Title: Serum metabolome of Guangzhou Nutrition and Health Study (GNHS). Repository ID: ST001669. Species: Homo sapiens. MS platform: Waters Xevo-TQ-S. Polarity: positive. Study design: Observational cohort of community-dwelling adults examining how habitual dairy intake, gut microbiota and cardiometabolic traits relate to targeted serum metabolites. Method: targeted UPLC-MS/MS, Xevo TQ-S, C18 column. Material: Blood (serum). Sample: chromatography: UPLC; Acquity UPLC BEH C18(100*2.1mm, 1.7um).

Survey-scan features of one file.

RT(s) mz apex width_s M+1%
632 538.200 7.5e3 2 -
633 387.100 3.3e6 2 -
633 561.200 5.0e3 2 -
637 538.080 2.1e4 3 -
639 257.100 1.6e5 2 -
640 583.200 3.3e3 2 -
640 479.300 1.6e4 3 -
642 507.200 1.5e5 2 -
644 538.080 1.5e4 2 -
644 451.300 5.4e3 4 -
649 538.080 1.7e4 3 -
649 479.300 6.0e3 3 -
650 435.100 1.0e4 5 -
651 507.200 5.9e4 6 -
651 401.100 2.0e7 3 -
653 257.100 3.1e4 3 -
655 387.100 6.0e3 3 -
655 401.100 1.1e7 3 -
656 583.200 5.0e3 3 -
657 559.200 1.5e4 5 -
658 479.300 6.5e3 3 -
659 507.200 1.9e6 2 -
660 387.100 6.9e3 3 -
663 447.100 2.4e3 1 -
664 479.300 5.0e3 2 -
664 451.300 4.1e3 3 -
665 583.200 9.0e4 2 -
666 535.200 4.3e4 4 -
670 257.100 6.0e3 2 -
670 583.200 8.1e5 2 -
671 507.200 3.8e3 2 -
671 559.200 8.3e6 2 -
672 561.200 2.5e5 2 -
672 451.300 1.5e4 3 -
676 401.100 2.4e4 1 -
677 535.200 1.9e4 1 -
679 435.100 5.8e3 2 -
680 263.100 3.8e3 2 -
682 559.200 1.4e5 3 -
684 538.200 2.1e7 2 -
684 535.200 8.7e6 3 -
685 435.100 6.2e3 4 -
686 479.300 7.4e3 2 -
687 563.200 3.9e5 3 -
687 561.200 1.4e7 2 -
688 559.200 9.6e4 3 -
688 583.200 4.2e3 3 -
690 257.100 3.1e3 2 -
691 401.100 1.4e4 3 -
693 387.100 8.8e3 1 -
693 263.100 4.1e3 1 -
693 538.080 8.7e3 2 -
694 401.100 8.0e3 3 -
696 401.100 9.0e3 2 -
697 561.200 6.1e4 4 -
697 559.200 1.0e4 2 -
698 263.100 5.6e3 1 -
698 479.300 3.4e3 2 -
700 401.100 8.6e3 1 -
701 538.080 1.5e4 3 -
701 535.200 1.4e4 1 -
702 387.100 1.1e4 3 -
703 563.200 1.6e6 2 -
704 263.100 4.3e4 2 -
704 401.100 1.9e4 3 -
704 479.300 2.4e3 2 -
707 401.100 1.5e4 1 -
708 538.200 9.5e3 1 -
710 559.200 4.7e3 1 -
713 387.100 5.6e4 3 -
714 401.100 1.5e4 1 -
720 535.200 8.0e3 2 -
721 435.100 4.4e3 2 -
723 538.200 9.5e3 3 -
724 561.200 5.7e3 4 -
727 401.100 1.2e4 3 -
728 263.100 6.2e3 3 -
729 387.100 5.6e3 1 -
730 435.100 7.1e4 3 -
730 559.200 9.1e3 1 -
732 401.100 1.2e4 1 -
732 263.100 5.7e3 3 -
735 535.200 5.2e3 4 -
736 263.100 2.7e3 2 -
738 561.200 6.3e3 4 -
739 387.100 3.9e3 3 -
740 399.100 7.1e3 3 -
740 263.100 5.9e3 3 -
742 559.200 2.9e3 2 -
745 399.100 4.2e4 2 -
746 447.100 3.8e3 2 -
747 451.300 7.9e3 2 -
747 435.100 1.4e4 2 -
748 561.200 3.3e3 2 -
751 401.100 7.1e3 2 -
751 538.200 6.5e3 2 -
752 399.100 4.3e4 2 -
754 401.100 4.4e3 1 -
755 538.200 6.4e3 2 -
755 538.080 3.7e3 1 -
757 538.080 7.7e3 1 -
759 561.200 3.7e3 3 -
760 399.100 4.5e3 1 -
762 538.200 4.1e3 2 -
763 538.080 8.3e3 1 -
764 559.200 2.7e3 1 -
765 538.200 2.8e3 2 -
766 401.100 5.7e3 2 -
767 387.100 1.9e3 2 -
769 387.100 2.5e3 2 -
771 401.100 2.7e3 3 -
773 401.100 5.2e3 2 -
774 538.080 4.2e3 2 -
776 435.100 3.6e3 3 -
